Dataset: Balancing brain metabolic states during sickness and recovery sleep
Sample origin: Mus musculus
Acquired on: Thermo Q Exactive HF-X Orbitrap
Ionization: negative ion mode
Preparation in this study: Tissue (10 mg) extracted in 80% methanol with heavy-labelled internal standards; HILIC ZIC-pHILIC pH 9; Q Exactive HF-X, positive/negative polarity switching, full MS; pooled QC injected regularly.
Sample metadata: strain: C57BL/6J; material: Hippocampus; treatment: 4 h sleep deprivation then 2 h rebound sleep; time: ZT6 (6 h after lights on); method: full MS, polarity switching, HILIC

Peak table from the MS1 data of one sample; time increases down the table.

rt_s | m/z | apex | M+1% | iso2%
720 | 156.9498 | 6.3e5 | - | -
720 | 173.0091 | 5.1e5 | - | -
721 | 174.9375 | 2.3e6 | - | -
721 | 514.9525 | 1.1e6 | - | -
721 | 174.9985 | 3.5e5 | - | -
722 | 334.8893 | 5.0e5 | - | -
723 | 157.1232 | 3.8e6 | - | -
723 | 219.1753 | 3.0e6 | - | -
723 | 87.0450 | 2.9e6 | - | -
723 | 174.9611 | 2.3e6 | - | -
723 | 156.9305 | 6.9e5 | - | -
723 | 237.0073 | 5.4e5 | - | -
725 | 121.0293 | 3.9e6 | - | -
725 | 174.9386 | 1.8e6 | - | -
725 | 724.8172 | 3.7e5 | - | -
727 | 143.1077 | 2.8e6 | - | -
727 | 174.9528 | 2.6e6 | - | -
727 | 350.9103 | 6.2e5 | - | -
728 | 115.0763 | 4.5e6 | - | -
728 | 219.1752 | 3.1e6 | - | -
728 | 174.9752 | 2.1e6 | - | -
728 | 84.0090 | 1.8e6 | - | -
729 | 93.0344 | 4.0e6 | - | -
729 | 87.0450 | 2.8e6 | - | -
730 | 138.0195 | 3.7e6 | - | -
730 | 214.9365 | 2.4e6 | - | -
731 | 112.0515 | 1.8e6 | - | -
731 | 166.9935 | 1.3e6 | - | -
731 | 234.9357 | 6.8e5 | - | -
732 | 87.0451 | 2.8e6 | - | -
732 | 174.9519 | 2.3e6 | - | -
732 | 236.9123 | 1.2e6 | - | -
732 | 156.9295 | 5.8e5 | - | -
733 | 174.9373 | 1.9e6 | - | -
733 | 350.8673 | 3.4e5 | - | -
734 | 156.9495 | 4.0e5 | - | -
736 | 156.9305 | 5.6e5 | - | -
737 | 115.0763 | 4.4e6 | - | -
737 | 121.0293 | 3.9e6 | - | -
737 | 101.0606 | 3.7e6 | - | -
737 | 174.9384 | 1.8e6 | - | -
738 | 112.0515 | 1.9e6 | 6 | -
739 | 157.1232 | 3.9e6 | - | -
739 | 96.9695 | 2.9e6 | - | -
739 | 73.0294 | 1.7e6 | - | -
739 | 116.9284 | 8.5e5 | - | -
739 | 276.8801 | 4.5e5 | - | -
740 | 174.9623 | 1.1e6 | - | -
740 | 174.9651 | 3.8e5 | - | -
740 | 902.7586 | 3.6e5 | - | -
741 | 138.0195 | 3.5e6 | - | -
742 | 91.0220 | 4.7e6 | - | -
742 | 115.0763 | 4.5e6 | - | -
742 | 121.0293 | 3.7e6 | - | -
743 | 101.0607 | 4.1e6 | - | -
743 | 214.9365 | 2.1e6 | - | -
743 | 174.9752 | 1.9e6 | - | -
743 | 174.9610 | 1.8e6 | - | -
743 | 275.8818 | 1.8e6 | - | -
743 | 256.8713 | 9.1e5 | - | -
743 | 403.8318 | 7.3e5 | - | -
743 | 156.9621 | 6.0e5 | - | -
745 | 91.0220 | 4.2e6 | - | -
745 | 174.9520 | 1.8e6 | - | -
745 | 178.9151 | 8.6e5 | 17 | -
745 | 512.8323 | 7.0e5 | - | -
745 | 358.8378 | 5.4e5 | - | -
746 | 336.8685 | 2.4e6 | - | -
747 | 174.9697 | 4.7e5 | - | -
747 | 156.9493 | 4.4e5 | - | -
748 | 112.0515 | 1.9e6 | - | -
748 | 174.9684 | 4.2e5 | - | -
750 | 157.1232 | 3.8e6 | - | -
752 | 143.1076 | 3.1e6 | - | -
752 | 134.0471 | 1.5e6 | - | -
753 | 219.1753 | 3.0e6 | - | -
753 | 87.0450 | 2.9e6 | - | -
753 | 112.0515 | 1.7e6 | - | -
753 | 174.9368 | 1.4e6 | - | -
753 | 156.9498 | 5.0e5 | - | -
753 | 156.9292 | 4.5e5 | - | -
755 | 94.9901 | 4.7e6 | - | -
755 | 350.9080 | 5.3e5 | - | -
756 | 91.0220 | 4.6e6 | - | -
756 | 84.0090 | 1.7e6 | - | -
756 | 166.9935 | 1.2e6 | - | -
757 | 272.8874 | 8.0e5 | - | -
758 | 129.0919 | 2.3e6 | - | -
759 | 121.0293 | 3.8e6 | - | -
760 | 138.0195 | 3.6e6 | - | -
761 | 101.0607 | 3.9e6 | - | -
761 | 219.1752 | 3.0e6 | - | -
761 | 112.0515 | 2.0e6 | - | -
761 | 196.8947 | 5.3e5 | - | -
762 | 115.0763 | 4.6e6 | - | -
762 | 87.0450 | 3.2e6 | - | -
762 | 73.0294 | 1.8e6 | - | -
762 | 320.0620 | 1.7e6 | 11 | -
762 | 496.0262 | 1.7e6 | 19 | -
762 | 302.0515 | 6.4e5 | 13 | -
764 | 157.1232 | 3.7e6 | - | -
764 | 176.9606 | 2.9e6 | - | -
764 | 534.8703 | 4.0e5 | - | -
765 | 96.9695 | 2.6e6 | - | -
765 | 214.9365 | 1.9e6 | - | -
765 | 156.9618 | 5.1e5 | - | -
766 | 93.0344 | 3.6e6 | - | -
766 | 174.9523 | 2.0e6 | - | -
766 | 84.0090 | 1.8e6 | - | -
766 | 179.0559 | 1.3e6 | - | -
766 | 156.9422 | 5.8e5 | - | -
768 | 219.1753 | 3.1e6 | - | -
768 | 143.1076 | 2.9e6 | - | -
768 | 237.9076 | 7.9e5 | - | -
769 | 156.9496 | 4.6e5 | - | -
769 | 85.0294 | 3.4e5 | - | -
769 | 218.8984 | 3.4e5 | - | -
770 | 121.0294 | 3.9e6 | - | -
770 | 174.9752 | 1.7e6 | - | -
773 | 94.9902 | 4.1e6 | - | -
774 | 121.0293 | 3.7e6 | - | -
774 | 87.0451 | 2.8e6 | - | -
774 | 350.9095 | 4.4e5 | - | -
775 | 129.0920 | 2.2e6 | - | -
776 | 96.9695 | 2.6e6 | - | -
776 | 174.9758 | 1.4e6 | - | -
776 | 116.9284 | 8.0e5 | - | -
777 | 84.0090 | 1.7e6 | 9 | -
778 | 179.0559 | 1.3e6 | - | -
779 | 73.0294 | 1.8e6 | - | -
780 | 101.0607 | 4.0e6 | - | -
780 | 93.0345 | 3.5e6 | - | -
780 | 143.1076 | 2.8e6 | - | -
780 | 96.9695 | 2.6e6 | - | -
780 | 176.9606 | 2.6e6 | - | -
780 | 112.9371 | 1.0e6 | - | -
782 | 87.0450 | 2.9e6 | - | -
782 | 89.0243 | 1.1e6 | - | -
782 | 96.9600 | 4.7e5 | - | -
785 | 176.9606 | 2.6e6 | - | -
785 | 129.0920 | 2.2e6 | - | -
785 | 317.8737 | 1.1e6 | - | -
787 | 112.0515 | 1.7e6 | - | -
787 | 174.9519 | 1.5e6 | - | -
788 | 138.0195 | 3.4e6 | - | -
788 | 219.1753 | 2.9e6 | - | -
788 | 350.9082 | 4.4e5 | - | -
789 | 143.1076 | 2.8e6 | - | -
789 | 726.7946 | 2.6e6 | - | -
789 | 802.8049 | 3.8e5 | - | -
791 | 93.0345 | 3.6e6 | - | -
791 | 84.0090 | 2.1e6 | - | -
791 | 93.0012 | 7.4e5 | - | -
792 | 138.0195 | 3.8e6 | - | -
792 | 174.9747 | 1.5e6 | - | -
793 | 115.0763 | 4.6e6 | - | -
793 | 121.0294 | 3.9e6 | - | -
793 | 166.9936 | 1.5e6 | - | -
793 | 156.9615 | 4.7e5 | - | -
794 | 179.0559 | 1.4e6 | 9 | -
794 | 156.9499 | 4.1e5 | - | -
795 | 176.9606 | 2.3e6 | - | -
796 | 214.9365 | 1.6e6 | - | -
797 | 101.0607 | 4.1e6 | - | -
797 | 94.9902 | 4.1e6 | - | -
797 | 179.0559 | 1.3e6 | - | -
797 | 174.9635 | 5.5e5 | - | -
797 | 156.9626 | 3.7e5 | - | -
798 | 87.0450 | 2.9e6 | - | -
798 | 219.1753 | 2.9e6 | - | -
798 | 166.9936 | 1.3e6 | - | -
798 | 146.0458 | 9.0e5 | - | -
798 | 403.8319 | 8.2e5 | - | -
798 | 85.0294 | 3.8e5 | - | -
800 | 112.0514 | 1.6e6 | - | -
800 | 174.9380 | 1.4e6 | - | -
800 | 156.9301 | 4.3e5 | - | -
801 | 94.9902 | 4.0e6 | - | -
801 | 96.9695 | 2.4e6 | - | -
802 | 174.9523 | 1.5e6 | - | -
802 | 350.9090 | 4.3e5 | - | -
802 | 350.9094 | 4.0e5 | - | -
803 | 94.9902 | 3.9e6 | - | -
803 | 121.0293 | 3.9e6 | - | -
803 | 174.9740 | 1.0e6 | - | -
805 | 156.9423 | 4.3e5 | - | -
806 | 174.9752 | 1.4e6 | - | -
806 | 156.9616 | 4.5e5 | - | -
807 | 105.0556 | 5.1e5 | - | -
808 | 112.0515 | 1.9e6 | - | -
808 | 145.0981 | 7.0e5 | 8 | -
810 | 115.0763 | 4.7e6 | - | -
810 | 157.1232 | 4.0e6 | - | -
810 | 138.0195 | 3.5e6 | - | -
810 | 143.1076 | 3.1e6 | - | -
810 | 176.9606 | 2.3e6 | - | -
810 | 73.0294 | 1.8e6 | - | -
811 | 219.1753 | 3.2e6 | - | -
811 | 179.0559 | 1.4e6 | - | -
812 | 174.9377 | 1.4e6 | - | -
